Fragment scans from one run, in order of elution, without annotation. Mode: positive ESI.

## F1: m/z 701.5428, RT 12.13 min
m/z 158.9644; 0.52 | 226.9506; 1.00 | 419.2766; 0.36 | 430.9150; 0.83 | 445.2890; 0.37 | 498.9025; 0.33 | 635.4324; 0.53 | 670.4811; 0.36 | 698.5378; 0.42 | 699.4866; 0.67

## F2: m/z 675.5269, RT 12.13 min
m/z 164.0357; 0.08 | 221.1135; 0.08 | 289.0405; 0.07 | 419.2730; 0.15 | 435.2788; 0.12 | 436.2881; 0.08 | 609.0402; 0.10 | 659.4960; 0.12 | 663.4567; 0.15 | 675.5174; 1.00

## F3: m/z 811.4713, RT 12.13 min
m/z 146.1176; 1.00 | 418.3266; 0.11 | 555.2238; 0.20 | 583.2507; 0.17 | 589.4803; 0.14 | 601.5279; 0.12 | 792.6731; 0.12 | 806.5558; 0.11 | 807.5663; 0.45 | 808.5734; 0.32

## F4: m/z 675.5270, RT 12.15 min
m/z 276.2426; 0.04 | 349.1999; 0.07 | 419.2730; 0.05 | 447.3038; 0.04 | 607.4179; 0.07 | 635.4331; 0.04 | 663.4495; 0.19 | 672.6219; 0.05 | 673.5934; 0.05 | 675.5174; 1.00

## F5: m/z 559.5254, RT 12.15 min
m/z 104.9730; 0.67 | 217.0864; 0.82 | 275.1620; 0.67 | 277.1233; 0.80 | 316.2414; 0.63 | 516.5375; 0.65 | 524.4337; 0.67 | 539.4809; 0.63 | 556.5452; 0.63 | 557.4536; 1.00

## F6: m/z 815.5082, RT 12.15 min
m/z 150.1268; 0.27 | 351.2545; 0.35 | 589.4805; 1.00 | 591.4770; 0.27 | 749.5264; 0.31 | 811.4611; 0.50 | 811.6864; 0.40 | 812.4607; 0.65 | 812.7482; 0.31 | 813.5413; 0.41

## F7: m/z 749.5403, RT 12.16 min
m/z 467.2777; 0.61 | 495.5789; 0.26 | 685.4341; 0.27 | 693.3508; 0.29 | 709.3826; 1.00 | 710.3827; 0.66 | 711.3830; 0.93 | 712.3823; 0.27 | 746.5844; 0.38 | 747.6008; 0.35

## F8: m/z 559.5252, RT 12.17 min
m/z 146.1159; 0.82 | 158.9668; 0.71 | 277.1790; 0.82 | 299.2733; 0.89 | 313.1232; 0.84 | 352.9050; 0.93 | 526.3029; 0.76 | 526.8098; 1.00 | 557.4429; 0.78 | 557.4954; 0.82

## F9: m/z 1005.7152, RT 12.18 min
m/z 701.4608; 0.50 | 725.4536; 1.00 | 726.4587; 0.51 | 727.5333; 0.46 | 753.4913; 0.84 | 755.4740; 0.44 | 837.4733; 0.54 | 867.6436; 0.46 | 1003.5667; 0.44 | 1003.6639; 0.44

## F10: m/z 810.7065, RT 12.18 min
m/z 146.1169; 0.30 | 376.2807; 0.08 | 555.2157; 0.08 | 583.2532; 0.06 | 589.4982; 0.06 | 642.5420; 0.09 | 643.5464; 0.06 | 806.5646; 1.00 | 807.5674; 0.67 | 808.5694; 0.18

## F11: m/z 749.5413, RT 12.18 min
m/z 467.2721; 0.77 | 468.2725; 0.54 | 494.5693; 0.35 | 709.3815; 1.00 | 709.4536; 0.24 | 710.3914; 0.49 | 711.3841; 0.55 | 746.8452; 0.49 | 747.5914; 0.23 | 747.8410; 0.48

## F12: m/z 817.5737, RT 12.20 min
m/z 351.2487; 0.02 | 356.2879; 0.02 | 589.4857; 0.07 | 750.5274; 0.03 | 753.5351; 0.02 | 814.7168; 0.03 | 815.4927; 0.14 | 815.6040; 0.03 | 815.6243; 0.03 | 817.5632; 1.00

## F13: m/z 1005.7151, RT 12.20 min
m/z 430.9122; 0.32 | 566.8785; 0.31 | 669.3138; 0.29 | 725.4575; 1.00 | 726.4541; 0.30 | 753.4864; 0.42 | 865.4870; 0.36 | 1001.4783; 0.36 | 1003.6697; 0.58 | 1003.7164; 0.73

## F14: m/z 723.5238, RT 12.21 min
m/z 124.0987; 0.03 | 163.0377; 0.03 | 445.2883; 0.07 | 446.2371; 0.03 | 467.2764; 0.03 | 685.4354; 1.00 | 686.4372; 0.19 | 686.5493; 0.03 | 687.4460; 0.04 | 721.4690; 0.04

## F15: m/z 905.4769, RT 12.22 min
m/z 226.9500; 0.17 | 556.2356; 0.13 | 625.2610; 0.16 | 837.4725; 1.00 | 838.4836; 0.40 | 838.8412; 0.12 | 839.4861; 0.20 | 902.6406; 0.15 | 903.5610; 0.40 | 905.4634; 0.63

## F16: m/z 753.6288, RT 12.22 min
m/z 467.2725; 0.07 | 693.3516; 0.10 | 709.3767; 0.13 | 710.3838; 0.22 | 711.3820; 0.20 | 712.3749; 0.10 | 750.5266; 0.13 | 751.5377; 0.15 | 751.6429; 0.09 | 753.6192; 1.00

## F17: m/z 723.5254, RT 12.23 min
m/z 141.0507; 0.06 | 163.0339; 0.06 | 226.9581; 0.05 | 445.2933; 0.08 | 685.4339; 1.00 | 686.4373; 0.38 | 687.4465; 0.13 | 719.5289; 0.04 | 721.4706; 0.10 | 723.5263; 0.13

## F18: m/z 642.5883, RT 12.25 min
m/z 133.1008; 0.02 | 136.0353; 0.02 | 158.9583; 0.02 | 260.1779; 0.02 | 373.2728; 0.02 | 623.2927; 0.02 | 640.0245; 0.02 | 640.5392; 0.02 | 640.9386; 0.02 | 642.5787; 1.00

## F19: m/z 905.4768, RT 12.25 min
m/z 583.2551; 0.34 | 607.2473; 0.19 | 625.2640; 0.21 | 634.8713; 0.19 | 837.4744; 1.00 | 838.4801; 0.49 | 839.4847; 0.43 | 840.4987; 0.27 | 903.5594; 0.28 | 905.4645; 0.72

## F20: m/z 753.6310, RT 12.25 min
m/z 467.2680; 0.06 | 498.3149; 0.07 | 685.4309; 0.11 | 709.3822; 0.21 | 710.3822; 0.12 | 711.3806; 0.15 | 712.3785; 0.10 | 750.4065; 0.06 | 751.5330; 0.11 | 753.6212; 1.00

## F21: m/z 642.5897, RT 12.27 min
m/z 158.9644; 0.63 | 370.2183; 0.63 | 502.2080; 0.66 | 576.5347; 0.95 | 577.4969; 0.61 | 639.5084; 0.86 | 639.5598; 0.61 | 640.5181; 0.63 | 640.5665; 0.82 | 640.9429; 1.00

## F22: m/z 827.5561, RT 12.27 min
m/z 140.0762; 0.09 | 226.9527; 0.16 | 354.2378; 0.12 | 625.4362; 0.10 | 823.5597; 0.11 | 824.6562; 0.12 | 825.4985; 0.10 | 825.5377; 0.10 | 825.6315; 0.34 | 827.5485; 1.00

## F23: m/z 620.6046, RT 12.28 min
m/z 250.2497; 0.25 | 262.2515; 1.00 | 263.2591; 0.34 | 281.2666; 0.18 | 340.3452; 0.22 | 521.5838; 0.15 | 584.5875; 0.16 | 602.5867; 0.58 | 603.5869; 0.35 | 604.5872; 0.17

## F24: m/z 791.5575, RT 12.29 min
m/z 264.2685; 0.02 | 723.5092; 0.02 | 725.5424; 0.02 | 748.5161; 0.01 | 763.5499; 0.02 | 787.6055; 0.02 | 788.6678; 0.02 | 789.5062; 0.02 | 789.5683; 0.01 | 791.5458; 1.00

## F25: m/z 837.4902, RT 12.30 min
m/z 226.9505; 0.80 | 430.9127; 0.34 | 566.8875; 0.36 | 581.2347; 0.86 | 582.2354; 0.39 | 583.2483; 1.00 | 584.2549; 0.57 | 585.2516; 0.37 | 702.8607; 0.38 | 835.6223; 0.54

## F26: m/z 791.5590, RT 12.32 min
m/z 226.9507; 0.94 | 264.2654; 0.69 | 495.2671; 0.61 | 567.2967; 0.81 | 747.5335; 0.84 | 748.5338; 0.74 | 776.7460; 0.94 | 788.5717; 1.00 | 789.4862; 0.81 | 789.6385; 0.86

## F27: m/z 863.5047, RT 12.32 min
m/z 581.2394; 0.27 | 583.2536; 0.35 | 584.2476; 0.19 | 607.2540; 0.20 | 609.2700; 0.21 | 735.5657; 0.19 | 859.5623; 0.17 | 859.6599; 0.16 | 861.5806; 0.22 | 863.4925; 1.00

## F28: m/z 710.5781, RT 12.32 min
m/z 226.9501; 0.10 | 490.2988; 0.11 | 494.5789; 0.09 | 642.5809; 1.00 | 643.5748; 0.32 | 663.4451; 0.10 | 664.4534; 0.20 | 706.6176; 0.11 | 707.6439; 0.15 | 708.5165; 0.22

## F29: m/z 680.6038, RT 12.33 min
m/z 345.2009; 0.36 | 439.2035; 0.33 | 442.2955; 0.32 | 495.2693; 0.53 | 616.5353; 0.32 | 661.5926; 0.40 | 677.4410; 0.90 | 677.5120; 1.00 | 677.5773; 0.48 | 678.4562; 0.51

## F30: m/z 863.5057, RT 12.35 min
m/z 362.9246; 0.36 | 494.5518; 0.66 | 583.2529; 1.00 | 584.2645; 0.36 | 592.9141; 0.31 | 607.2476; 0.40 | 609.2616; 0.57 | 725.5488; 0.34 | 728.4869; 0.33 | 861.5753; 0.51

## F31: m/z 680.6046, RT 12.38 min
m/z 145.0616; 0.45 | 325.1725; 0.71 | 356.2254; 0.50 | 357.7936; 0.53 | 416.2470; 0.47 | 495.2650; 0.65 | 520.5836; 0.61 | 677.4360; 0.55 | 677.4987; 0.46 | 680.5970; 1.00

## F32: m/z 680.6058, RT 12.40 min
m/z 157.0457; 0.38 | 304.2838; 0.49 | 409.1942; 0.36 | 495.2613; 0.42 | 677.4515; 0.78 | 677.5023; 0.72 | 678.4639; 0.39 | 678.5195; 0.51 | 678.7661; 0.45 | 680.5988; 1.00

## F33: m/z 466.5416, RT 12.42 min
m/z 226.9569; 0.09 | 328.8808; 0.08 | 398.2892; 0.10 | 401.1742; 0.07 | 463.2604; 0.10 | 464.1545; 0.07 | 464.3346; 0.09 | 464.4883; 0.06 | 464.5276; 0.07 | 466.5365; 1.00

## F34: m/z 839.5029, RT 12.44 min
m/z 158.9556; 0.20 | 226.9513; 0.62 | 270.9873; 0.16 | 430.9118; 0.47 | 581.2298; 0.19 | 583.2490; 0.53 | 634.8661; 0.29 | 702.8655; 0.26 | 837.4785; 1.00 | 837.6616; 0.36

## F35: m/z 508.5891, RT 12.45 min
m/z 184.8809; 0.40 | 226.9503; 0.53 | 270.3170; 0.44 | 275.1817; 0.45 | 305.1662; 0.37 | 372.6773; 0.45 | 440.1346; 0.44 | 441.3045; 0.57 | 470.3317; 0.46 | 506.5676; 1.00

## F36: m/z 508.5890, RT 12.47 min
m/z 148.1223; 0.07 | 170.0289; 0.08 | 226.9613; 0.08 | 302.1732; 0.07 | 371.1696; 0.07 | 372.1667; 0.07 | 441.3025; 0.07 | 506.5957; 0.08 | 506.9431; 0.08 | 508.5838; 1.00

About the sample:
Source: Cyanobacteria
Acquired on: maXis
Preparation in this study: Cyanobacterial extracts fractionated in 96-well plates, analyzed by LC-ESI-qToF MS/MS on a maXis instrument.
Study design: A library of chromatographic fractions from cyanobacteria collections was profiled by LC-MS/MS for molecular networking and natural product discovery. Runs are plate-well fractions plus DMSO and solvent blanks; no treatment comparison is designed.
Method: LC-ESI-qToF MS/MS, maXis
Title: Cyanobacteria
MassIVE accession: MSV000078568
